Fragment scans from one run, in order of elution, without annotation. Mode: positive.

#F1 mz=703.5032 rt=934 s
```text
ion at 317.8969, 65
ion at 349.9592, 59
ion at 411.2718, 27
ion at 529.2095, 26
ion at 614.8399, 28
ion at 635.1473, 28
ion at 635.3768, 94
ion at 636.4375, 66
ion at 661.6161, 29
ion at 701.6095, 100
```

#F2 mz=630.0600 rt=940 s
```text
ion at 317.0284, 79
ion at 318.0128, 40
ion at 319.0597, 100
ion at 373.0421, 32
ion at 374.9907, 76
ion at 388.0532, 41
ion at 516.9811, 40
ion at 610.3834, 45
ion at 611.6039, 40
ion at 613.3767, 43
```

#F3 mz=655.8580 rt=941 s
```text
ion at 316.9867, 47
ion at 319.0627, 100
ion at 337.1782, 28
ion at 373.1102, 35
ion at 374.9335, 36
ion at 426.0844, 55
ion at 574.7719, 35
ion at 617.1471, 31
ion at 638.4323, 45
ion at 639.3467, 54
```

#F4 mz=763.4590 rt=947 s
```text
ion at 554.7146, 19
ion at 600.6472, 11
ion at 633.8358, 21
ion at 664.2465, 19
ion at 681.2123, 17
ion at 682.0441, 46
ion at 682.4050, 100
ion at 683.2917, 33
ion at 709.2469, 25
ion at 754.0840, 16
```

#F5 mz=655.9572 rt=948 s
```text
ion at 317.0253, 100
ion at 318.0215, 16
ion at 332.9280, 8
ion at 373.0887, 49
ion at 373.9995, 18
ion at 412.2406, 8
ion at 432.0218, 8
ion at 541.1470, 7
ion at 571.3031, 10
ion at 574.2096, 10
```

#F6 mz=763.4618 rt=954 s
```text
ion at 352.0530, 100
ion at 419.0515, 20
ion at 498.0515, 19
ion at 521.0839, 22
ion at 619.6165, 39
ion at 656.4922, 41
ion at 682.2733, 25
ion at 703.5224, 25
ion at 704.9599, 50
ion at 736.3354, 66
```

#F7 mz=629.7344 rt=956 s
```text
ion at 295.0846, 20
ion at 317.1098, 100
ion at 318.0916, 21
ion at 373.0271, 85
ion at 373.2582, 27
ion at 373.8966, 32
ion at 415.0781, 36
ion at 467.0531, 22
ion at 585.3365, 28
ion at 611.2371, 36
```

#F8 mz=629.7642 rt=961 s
```text
ion at 242.9920, 17
ion at 317.0137, 100
ion at 318.0099, 17
ion at 372.9449, 60
ion at 432.9918, 15
ion at 471.1160, 12
ion at 523.3032, 24
ion at 573.2405, 11
ion at 586.2657, 16
ion at 611.3960, 28
```

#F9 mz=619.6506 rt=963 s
```text
ion at 340.2720, 15
ion at 363.9595, 9
ion at 456.9041, 9
ion at 457.2271, 100
ion at 458.1148, 45
ion at 459.2404, 14
ion at 490.5229, 13
ion at 491.0618, 9
ion at 499.2395, 15
ion at 603.2554, 10
```

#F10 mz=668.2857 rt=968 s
```text
ion at 557.1041, 5
ion at 586.3658, 34
ion at 587.3239, 100
ion at 588.2942, 26
```

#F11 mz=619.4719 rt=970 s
```text
ion at 404.2405, 29
ion at 457.1519, 100
ion at 458.1165, 22
ion at 499.0216, 30
ion at 500.1487, 37
ion at 537.1777, 18
ion at 571.8660, 23
ion at 574.3970, 23
ion at 603.2388, 52
ion at 617.4128, 29
```

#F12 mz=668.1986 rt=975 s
```text
ion at 365.8656, 16
ion at 443.0843, 27
ion at 457.2119, 22
ion at 462.8979, 17
ion at 586.3544, 61
ion at 587.2762, 100
ion at 588.2645, 19
ion at 597.2264, 21
ion at 618.3977, 16
ion at 622.3036, 15
```

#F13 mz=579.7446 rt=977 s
```text
ion at 226.8677, 62
ion at 258.9279, 47
ion at 287.1156, 67
ion at 312.3032, 100
ion at 330.9307, 97
ion at 407.0529, 42
ion at 461.9596, 51
ion at 499.0875, 82
ion at 523.1466, 48
ion at 561.2876, 40
```

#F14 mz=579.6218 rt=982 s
```text
ion at 213.9907, 89
ion at 226.8031, 55
ion at 280.9592, 100
ion at 341.9951, 88
ion at 369.2404, 63
ion at 445.9604, 99
ion at 485.8683, 98
ion at 535.1796, 65
ion at 542.4280, 46
ion at 551.1157, 80
```

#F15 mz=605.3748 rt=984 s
```text
ion at 292.8974, 41
ion at 483.0196, 38
ion at 522.0219, 54
ion at 524.4808, 65
ion at 525.2630, 34
ion at 544.2122, 100
ion at 549.3381, 34
ion at 560.2101, 37
ion at 602.7682, 39
ion at 603.3457, 82
```

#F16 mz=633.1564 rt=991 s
```text
ion at 319.0451, 66
ion at 376.0081, 90
ion at 383.0225, 62
ion at 386.9909, 73
ion at 440.1468, 54
ion at 502.1505, 61
ion at 529.1786, 51
ion at 591.3655, 85
ion at 592.2721, 100
ion at 615.5629, 66
```

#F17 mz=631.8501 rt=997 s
```text
ion at 253.1155, 32
ion at 269.1469, 38
ion at 293.1519, 100
ion at 319.0274, 82
ion at 375.0435, 65
ion at 551.1879, 43
ion at 563.3333, 43
ion at 596.5845, 38
ion at 612.9909, 64
ion at 613.4161, 33
```

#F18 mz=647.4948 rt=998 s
```text
ion at 227.1155, 5
ion at 238.7813, 5
ion at 527.2695, 100
ion at 528.2260, 40
ion at 565.2439, 29
ion at 567.1910, 10
ion at 578.2605, 9
ion at 579.3302, 4
ion at 645.3812, 7
ion at 645.6719, 5
```

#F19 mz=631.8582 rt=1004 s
```text
ion at 293.0913, 13
ion at 307.0538, 12
ion at 308.8972, 14
ion at 319.0501, 100
ion at 320.0880, 17
ion at 375.1207, 94
ion at 376.0705, 32
ion at 551.2751, 18
ion at 594.2120, 14
ion at 613.5878, 35
```

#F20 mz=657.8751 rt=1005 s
```text
ion at 319.0510, 100
ion at 321.0078, 50
ion at 375.0559, 96
ion at 377.1407, 37
ion at 378.1166, 21
ion at 429.1107, 23
ion at 577.3268, 45
ion at 593.6171, 21
ion at 640.3015, 25
ion at 641.4766, 40
```

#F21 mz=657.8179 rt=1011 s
```text
ion at 235.0220, 13
ion at 240.9591, 12
ion at 319.0370, 100
ion at 321.1028, 21
ion at 374.9961, 16
ion at 505.1783, 17
ion at 574.0951, 16
ion at 575.0049, 14
ion at 599.3961, 15
ion at 614.3654, 13
```

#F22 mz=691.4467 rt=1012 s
```text
ion at 377.0547, 5
ion at 527.3507, 12
ion at 549.3407, 4
ion at 571.2906, 100
ion at 571.5366, 11
ion at 572.3746, 27
ion at 608.3062, 15
ion at 609.2263, 20
ion at 610.3041, 8
ion at 611.2883, 12
```

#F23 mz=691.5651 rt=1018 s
```text
ion at 408.0822, 7
ion at 533.6781, 5
ion at 571.2719, 100
ion at 571.4410, 8
ion at 572.2886, 28
ion at 587.3696, 5
ion at 608.3484, 10
ion at 609.3026, 14
ion at 623.1468, 5
ion at 668.8973, 4
```

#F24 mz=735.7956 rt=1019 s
```text
ion at 239.9281, 7
ion at 502.6144, 7
ion at 563.3040, 6
ion at 565.1157, 6
ion at 615.3429, 100
ion at 616.3268, 32
ion at 616.5535, 17
ion at 617.2900, 7
ion at 653.2145, 14
ion at 654.3002, 15
```

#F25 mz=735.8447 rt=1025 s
```text
ion at 538.2600, 8
ion at 615.3371, 100
ion at 616.3104, 45
ion at 617.4147, 12
ion at 652.9261, 7
ion at 654.3543, 14
ion at 655.3441, 9
ion at 665.6157, 10
ion at 691.3586, 13
ion at 718.5085, 9
```

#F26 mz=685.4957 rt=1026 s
```text
ion at 430.8350, 100
ion at 513.0845, 33
ion at 595.3342, 34
ion at 602.0317, 42
ion at 602.8976, 38
ion at 603.5224, 91
ion at 621.4283, 49
ion at 639.1871, 40
ion at 654.3347, 40
ion at 666.6481, 45
```

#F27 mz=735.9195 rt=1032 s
```text
ion at 435.0530, 32
ion at 450.3034, 30
ion at 521.5845, 44
ion at 538.3594, 30
ion at 615.3707, 100
ion at 616.4343, 46
ion at 654.3909, 98
ion at 655.2362, 33
ion at 694.1467, 30
ion at 716.2722, 47
```

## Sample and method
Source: Fungi
Instrument: amaZon X
Preparation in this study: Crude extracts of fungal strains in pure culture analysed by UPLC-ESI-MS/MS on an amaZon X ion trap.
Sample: method: UPLC-ESI-MS/MS, amaZon X; material: crude extract of pure fungal culture; setting: root endosphere isolate
Title: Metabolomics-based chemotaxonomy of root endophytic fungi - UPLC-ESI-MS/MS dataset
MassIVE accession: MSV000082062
